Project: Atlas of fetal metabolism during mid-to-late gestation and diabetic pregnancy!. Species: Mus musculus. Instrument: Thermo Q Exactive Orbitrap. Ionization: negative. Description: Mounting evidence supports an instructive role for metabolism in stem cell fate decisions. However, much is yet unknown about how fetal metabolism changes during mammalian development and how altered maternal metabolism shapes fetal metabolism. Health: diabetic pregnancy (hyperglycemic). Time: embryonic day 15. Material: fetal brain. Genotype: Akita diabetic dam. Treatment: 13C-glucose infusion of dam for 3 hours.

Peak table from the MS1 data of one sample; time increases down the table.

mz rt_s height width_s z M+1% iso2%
100.9870 1099 9.7e4 31 - - -
268.9232 1099 9.4e4 24 - - -
348.3860 1099 8.3e4 31 2 57 -
526.8252 1099 8.1e4 24 - - -
237.9309 1099 7.5e4 28 - - -
123.0019 1099 7.1e4 24 - - -
100.9561 1099 6.6e4 17 - - -
897.7013 1099 6.2e4 21 - - -
123.9999 1099 5.7e4 31 - - -
246.9411 1099 5.6e4 21 - - -
356.9022 1099 5.5e4 34 - - -
754.0794 1099 5.5e4 17 - - -
122.9622 1099 5.3e4 24 - - -
188.9664 1099 4.9e4 17 - - -
165.9717 1099 4.7e4 21 - - -
166.9794 1099 4.0e4 17 - - -
228.9562 1099 3.6e4 21 - - -
184.9941 1099 3.4e4 24 - - -
100.9791 1099 3.2e4 38 - - -
140.9943 1099 3.0e4 17 - - -
185.0329 1099 2.7e4 17 - - -
758.7484 1099 2.6e4 17 - - -
141.0208 1099 2.3e4 14 - - -
537.8295 1099 2.2e4 17 - - -
122.9566 1099 2.1e4 21 - - -
145.9818 1102 2.3e5 24 - - -
100.9875 1102 1.0e5 24 - - -
147.9612 1102 6.5e4 24 - - -
187.9538 1102 6.1e4 24 - - -
178.9739 1102 5.5e4 45 - - -
143.0309 1102 4.8e4 34 - - -
82.9732 1102 4.7e4 41 - - -
100.9907 1102 4.4e4 21 - - -
100.9703 1102 3.9e4 38 - - -
100.9886 1102 3.8e4 24 - - -
81.9894 1102 3.8e4 34 - - -
253.9260 1102 3.6e4 34 - - -
715.7501 1102 3.5e4 24 - - -
164.9766 1102 2.8e4 21 - - -
768.7328 1102 2.7e4 27 - - -
293.9184 1102 2.5e4 31 - - -
168.9714 1102 2.5e4 14 - - -
131.9662 1102 2.1e4 17 - - -
99.0047 1102 2.1e4 45 - - -
408.8531 1106 2.6e5 14 - - -
375.8674 1106 1.9e5 14 - - -
840.6953 1106 1.3e5 14 - - -
673.7627 1106 9.1e4 14 - - -
620.7807 1106 8.6e4 14 - - -
160.9631 1106 6.8e4 34 - - -
662.7700 1106 6.3e4 27 - - -
693.7573 1106 6.1e4 17 - - -
567.7988 1106 6.0e4 17 - - -
726.7444 1106 6.0e4 14 - - -
746.7448 1106 5.5e4 24 - - -
779.7266 1106 5.2e4 14 - - -
461.8350 1106 4.9e4 14 - - -
832.7082 1106 4.2e4 21 - - -
188.9098 1106 4.1e4 24 - - -
84.9891 1106 3.5e4 28 - - -
609.7867 1106 3.5e4 31 - - -
99.0411 1106 3.3e4 31 - - -
140.9590 1106 2.5e4 14 - - -
122.9599 1106 1.9e4 28 - - -
127.0133 1106 1.6e4 31 - - -
171.0760 1106 1.6e4 48 - - -
355.8712 1109 2.3e5 14 - - -
456.8324 1109 2.0e5 14 - - -
628.7676 1109 1.7e5 14 - - -
522.8035 1109 1.6e5 14 - - -
100.9726 1109 1.5e5 31 - - -
100.9574 1109 1.4e5 17 - - -
182.9362 1109 1.0e5 187 - - -
734.7312 1109 1.0e5 14 - - -
182.8968 1109 9.1e4 86 - - -
122.9509 1109 9.0e4 31 - - -
562.7959 1109 8.2e4 14 - - -
122.9293 1109 7.2e4 24 - - -
500.8224 1109 7.2e4 14 - - -
946.6591 1109 7.0e4 14 - - -
288.8945 1113 1.6e5 21 - - -
246.9027 1113 7.0e4 17 - - -
182.9797 1113 2.7e4 79 - - -
146.9850 1113 1.8e4 17 - - -
366.8423 1116 2.5e5 14 - - -
448.7878 1116 2.5e5 14 - - -
222.9224 1116 1.2e5 41 - - -
178.9324 1116 1.1e5 24 - - -
187.9328 1116 6.7e4 21 - - -
328.8478 1116 5.0e4 14 - - -
266.9126 1116 4.0e4 17 - - -
282.9019 1116 2.7e4 14 - - -
304.8683 1120 2.3e5 31 - - -
382.8163 1120 1.9e5 14 - - -
464.7612 1120 1.9e5 17 - - -
216.9296 1120 6.6e4 34 - - -
564.7168 1120 6.2e4 20 - - -
426.8058 1120 5.8e4 14 - - -
466.7596 1120 4.6e4 14 - - -
602.6721 1120 4.3e4 38 - - -
306.8662 1120 3.4e4 24 - - -
182.9453 1120 2.8e4 52 - - -
180.9505 1120 2.0e4 27 - - -
184.9279 1123 2.0e5 38 - - -
398.7900 1123 1.5e5 31 - - -
404.8239 1123 1.2e5 27 - - -
442.7798 1123 1.0e5 31 - - -
344.8215 1123 8.4e4 31 - - -
482.7334 1123 7.1e4 24 - - -
158.9485 1123 5.6e4 34 - - -
504.7798 1123 4.2e4 27 - - -
702.6289 1123 3.7e4 34 - - -
269.8790 1123 3.7e4 27 - - -
360.8344 1123 3.5e4 24 - - -
163.9352 1123 3.2e4 27 - - -
72.9600 1123 2.9e4 48 - - -
138.8957 1123 2.7e4 24 - - -
480.7353 1126 1.5e5 38 - - -
244.9305 1126 8.1e4 38 - - -
72.9627 1126 7.5e4 14 - - -
580.6916 1126 6.6e4 41 - - -
184.9333 1126 5.7e4 86 - - -
542.7353 1126 5.4e4 24 - - -
400.7881 1126 5.1e4 24 - - -
680.6459 1126 4.0e4 34 - - -
115.0150 1126 3.8e4 38 - - -
642.6906 1126 3.5e4 45 - - -
184.9875 1126 3.2e4 103 - - -
444.7779 1126 3.0e4 27 - - -
160.9333 1126 1.9e4 21 - - -
116.9424 1130 1.8e5 21 - - -
238.8964 1130 1.7e5 31 - - -
116.9614 1130 1.3e5 31 - - -
198.9354 1130 9.1e4 27 - - -
161.0017 1130 8.9e4 17 - - -
72.9850 1130 8.7e4 17 - - -
498.7073 1130 8.0e4 34 - - -
236.9008 1130 7.5e4 17 - - -
116.9401 1130 7.4e4 34 - - -
154.9345 1130 7.2e4 24 - - -
460.7518 1130 6.9e4 34 - - -
72.9605 1130 6.3e4 14 - - -
696.6202 1130 6.2e4 45 - - -
674.6385 1130 5.9e4 55 - - -
119.0000 1130 5.5e4 34 - - -
130.9736 1130 4.3e4 34 - - -
154.9199 1130 3.8e4 14 - - -
618.6461 1130 3.8e4 48 - - -
298.8746 1130 3.6e4 31 - - -
660.6631 1130 3.5e4 41 - - -
138.9835 1130 3.3e4 20 - - -
95.9944 1130 3.0e4 21 - - -
134.9239 1130 3.0e4 41 - - -
287.8509 1130 2.9e4 24 - - -
139.9916 1130 2.8e4 24 - - -
582.6894 1130 2.6e4 48 - - -
190.8903 1130 2.6e4 34 - - -
698.6190 1130 2.5e4 41 - - -
617.6727 1130 2.5e4 41 - - -
536.7017 1130 2.0e4 48 - - -
177.9298 1133 2.3e5 28 - - -
116.9535 1133 2.3e5 31 - - -
458.7538 1133 2.2e5 31 - - -
242.8938 1133 2.1e5 28 - - -
496.7090 1133 1.9e5 28 - - -
256.8687 1133 1.9e5 24 - - -
520.7534 1133 1.5e5 31 - - -
360.8603 1133 1.4e5 24 - - -
382.8422 1133 1.2e5 27 - - -
422.7958 1133 1.2e5 27 - - -
538.7252 1133 1.2e5 21 - - -
232.9038 1133 1.1e5 38 - - -
72.9751 1133 1.1e5 31 - - -
161.9558 1133 1.1e5 34 - - -
476.7253 1133 1.0e5 31 - - -
160.9407 1133 9.5e4 31 - - -
116.9526 1133 9.3e4 44 - - -
596.6652 1133 9.1e4 48 - - -
98.9470 1133 8.9e4 21 - - -
156.9379 1133 8.9e4 55 - - -
285.8527 1133 8.7e4 27 - - -
498.7717 1133 8.2e4 28 - - -
72.9845 1133 8.0e4 14 - - -
198.8934 1133 7.8e4 17 - - -
203.9068 1133 7.5e4 27 - - -
658.6652 1133 7.1e4 48 - - -
416.7620 1133 7.0e4 28 - - -
340.8116 1133 6.7e4 21 - - -
116.9667 1133 6.7e4 21 - - -
198.9788 1133 6.5e4 17 - - -
100.9630 1133 6.3e4 38 - - -
392.7823 1133 6.2e4 21 - - -
432.7354 1133 5.9e4 31 - - -
154.9071 1133 5.8e4 24 - - -
196.9244 1133 5.8e4 28 - - -
522.7512 1133 5.8e4 34 - - -
284.8843 1133 5.5e4 34 - - -
376.8083 1133 5.5e4 24 - - -
236.9575 1133 5.3e4 14 - - -
97.9633 1133 5.1e4 34 - - -
154.9654 1133 5.0e4 17 - - -
314.8495 1133 4.7e4 72 - - -
598.7271 1133 4.7e4 24 - - -
114.9786 1133 4.4e4 34 - - -
158.9101 1133 4.2e4 21 - - -
238.8838 1133 4.2e4 27 - - -
182.9089 1133 4.1e4 28 - - -
160.8949 1133 4.1e4 34 - - -
440.7678 1133 4.0e4 24 - - -
243.9794 1133 4.0e4 321 - - -
280.8487 1133 3.5e4 17 - - -
384.8401 1133 3.3e4 17 - - -
303.8245 1133 3.3e4 14 - - -
516.7179 1133 3.2e4 55 - - -
362.8583 1133 3.1e4 27 - - -
224.8821 1133 2.9e4 24 - - -
144.9537 1133 2.7e4 62 - - -
396.7944 1133 2.0e4 69 - - -
198.9229 1133 1.9e4 21 - - -
220.9270 1133 1.8e4 62 - - -
474.7275 1136 2.4e5 27 - - -
536.7273 1136 2.2e5 27 - - -
115.9739 1136 2.2e5 34 - - -
376.7694 1136 2.1e5 21 - - -
116.9622 1136 2.0e5 34 - - -
414.7639 1136 1.9e5 34 - - -
141.9720 1136 1.9e5 34 - - -
116.9545 1136 1.8e5 31 - - -
97.9822 1136 1.7e5 38 - - -
430.7376 1136 1.4e5 28 - - -
240.8561 1136 1.4e5 28 - - -
400.8137 1136 1.3e5 21 - - -
172.9156 1136 1.2e5 96 - - -
134.9685 1136 1.1e5 38 - - -
174.9225 1136 1.1e5 28 - - -
636.6831 1136 1.0e5 31 - - -
558.7092 1136 1.0e5 48 1 30 36
301.8266 1136 1.0e5 24 - - -
159.0048 1136 9.6e4 34 - - -
574.6830 1136 9.5e4 34 - - -
154.8932 1136 7.9e4 24 - - -
116.9493 1136 7.8e4 24 - - -
155.9171 1136 7.8e4 28 - - -
620.7090 1136 7.2e4 34 - - -
202.9000 1136 7.0e4 24 - - -
116.9635 1136 6.9e4 34 - - -
202.9165 1136 6.4e4 62 - - -
514.6804 1136 6.3e4 41 - - -
183.9332 1136 6.3e4 38 - - -
154.8624 1136 6.1e4 21 - - -
116.9648 1136 6.0e4 34 - - -
638.6812 1136 5.8e4 21 - - -
150.9578 1136 5.8e4 65 - - -
576.6808 1136 5.5e4 31 - - -
159.9637 1136 5.3e4 34 - - -
179.9091 1136 5.1e4 28 - - -
176.9373 1136 4.9e4 41 - - -
634.6201 1136 4.9e4 45 - - -
712.5938 1136 4.7e4 31 - - -
138.9217 1136 4.6e4 34 - - -
220.8513 1136 4.3e4 28 - - -
627.6642 1136 4.2e4 27 1 55 -
219.8808 1136 4.1e4 21 - - -
401.7820 1136 4.0e4 21 - - -
598.6635 1136 3.9e4 55 - - -
296.8223 1136 3.8e4 24 - - -
95.9740 1136 3.8e4 31 - - -
341.8185 1136 3.6e4 17 - - -
222.0194 1136 3.3e4 55 - - -
210.8804 1136 3.3e4 24 - - -
734.5761 1136 3.3e4 52 - - -
614.6362 1136 3.2e4 34 - - -
517.7167 1136 3.2e4 48 - - -
138.8970 1136 3.2e4 31 - - -
736.6389 1136 3.2e4 38 - - -
184.8925 1136 3.2e4 110 - - -
500.7697 1136 3.1e4 24 - - -
118.9419 1136 3.0e4 34 - - -
720.6649 1136 2.9e4 31 - - -
378.7676 1136 2.9e4 24 - - -
249.1484 1136 2.9e4 100 - - -
622.7074 1136 2.9e4 38 - - -
818.5574 1136 2.8e4 38 - - -
540.7244 1136 2.7e4 28 - - -
240.8622 1136 2.7e4 24 - - -
150.9454 1136 2.6e4 38 - - -
357.7927 1136 2.6e4 31 - - -
158.9356 1136 2.5e4 48 - - -
525.7038 1136 2.5e4 31 - - -
240.8945 1136 2.4e4 24 - - -
478.7242 1136 2.3e4 28 - - -
742.6471 1136 2.3e4 45 - - -
796.5771 1136 2.0e4 45 - - -
200.9351 1136 1.9e4 27 - - -
569.6988 1136 1.7e4 41 - - -
160.9250 1140 1.3e5 17 - - -
512.6827 1140 1.2e5 55 - - -
116.9749 1140 1.1e5 31 - - -
182.9870 1140 7.9e4 35 - - -
160.9684 1140 7.9e4 27 - - -
266.0095 1140 7.2e4 62 - - -
160.9534 1140 6.7e4 34 - - -
198.8945 1140 6.5e4 28 - - -
612.6391 1140 6.0e4 34 - - -
198.9319 1140 5.6e4 14 - - -
236.8966 1140 4.9e4 10 - - -
182.9969 1140 3.8e4 34 - - -
577.6855 1140 3.6e4 27 - - -
141.9531 1140 3.6e4 34 - - -
179.9279 1140 3.6e4 31 - - -
160.9761 1140 3.5e4 27 - - -
552.6749 1140 3.2e4 27 - - -
340.8284 1140 3.2e4 66 - - -
244.8919 1140 3.2e4 24 - - -
138.9899 1140 2.7e4 28 - - -
834.5318 1140 2.6e4 45 - - -
698.6825 1140 2.4e4 17 - - -
780.6006 1140 2.4e4 41 - - -
650.5943 1140 2.2e4 34 - - -
194.9355 1140 2.1e4 21 - - -
836.5946 1140 1.9e4 21 - - -
182.9033 1140 1.8e4 41 - - -
676.6367 1144 4.1e4 45 - - -
508.7307 1144 2.8e4 48 - - -
566.6958 1144 2.4e4 55 - - -
194.9477 1147 1.0e5 55 - - -
116.9757 1147 6.9e4 27 - - -
160.9717 1147 6.8e4 41 - - -
116.9685 1147 3.7e4 38 - - -
497.7401 1147 2.8e4 24 - - -
94.9690 1147 2.1e4 121 - - -
509.7297 1147 2.0e4 31 - - -
118.9707 1147 1.6e4 24 - - -
874.4850 1147 1.6e4 27 - - -
116.9905 1151 1.1e5 31 - - -
659.6642 1151 2.1e4 24 - - -
160.9421 1154 2.9e4 20 - - -
567.6942 1154 2.3e4 31 - - -
125.9582 1154 1.5e4 48 - - -
836.5303 1157 1.4e4 17 - - -
183.0300 1161 4.9e4 83 - - -
72.9761 1161 3.4e4 38 - - -
281.2474 1161 2.3e4 41 - - -
72.9848 1161 2.0e4 28 - - -
635.6521 1161 1.6e4 31 - - -
116.9448 1164 1.2e5 17 - - -
184.9509 1168 2.6e4 35 - - -
636.6186 1168 1.8e4 41 - - -
160.9424 1174 2.2e4 17 - - -
94.9693 1178 2.0e4 52 - - -
470.7594 1178 1.5e4 31 - - -
161.9432 1182 1.5e4 38 - - -
117.9531 1182 1.5e4 34 - - -
370.8034 1185 2.0e4 48 - - -
336.8075 1188 2.0e4 38 - - -
392.7726 1188 1.8e4 34 - - -
380.8207 1188 1.7e4 38 - - -
376.7978 1192 2.5e4 45 - - -
184.9293 1192 2.1e4 70 - - -
294.8503 1192 2.0e4 59 - - -
266.8917 1192 1.5e4 31 - - -
426.8068 1192 1.5e4 28 - - -
442.7673 1192 1.5e4 24 - - -
182.9381 1195 4.3e4 17 - - -
278.8763 1195 3.8e4 24 - - -
184.9875 1195 3.2e4 111 - - -
324.8545 1195 1.4e4 35 - - -
183.0275 1199 6.8e4 59 - - -
304.8682 1199 5.8e4 31 - - -
210.9248 1199 5.1e4 42 - - -
382.8164 1199 3.6e4 31 - - -
448.7881 1199 2.8e4 21 - - -
360.8239 1199 2.5e4 34 - - -
320.8326 1199 2.1e4 35 - - -
426.7939 1199 1.5e4 24 - - -
292.8740 1199 1.4e4 42 - - -
182.9989 1199 1.4e4 21 - - -
326.8502 1202 6.7e4 31 - - -
270.8921 1202 5.6e4 38 - - -
216.9298 1202 4.7e4 38 - - -
366.8423 1202 2.6e4 31 - - -
250.9176 1202 2.3e4 42 - - -
222.9095 1202 2.2e4 28 - - -
182.9341 1206 7.7e4 17 - - -
370.8510 1206 2.8e4 53 - - -
288.8940 1206 2.8e4 177 - - -
330.8583 1206 2.7e4 49 - - -
182.9963 1206 2.7e4 48 - - -
344.8504 1206 2.6e4 59 - - -
432.8140 1206 1.7e4 25 - - -
322.8697 1206 1.4e4 56 - - -
103.9973 1206 1.4e4 215 - - -
244.9047 1209 1.1e5 42 - - -
238.8879 1209 5.6e4 45 - - -
182.9459 1209 2.3e4 98 - - -
282.9019 1209 2.3e4 38 - - -
206.9100 1209 1.9e4 38 - - -
304.8592 1209 1.9e4 38 - - -
327.9837 1209 1.7e4 46 - - -
178.9018 1209 1.4e4 212 - - -
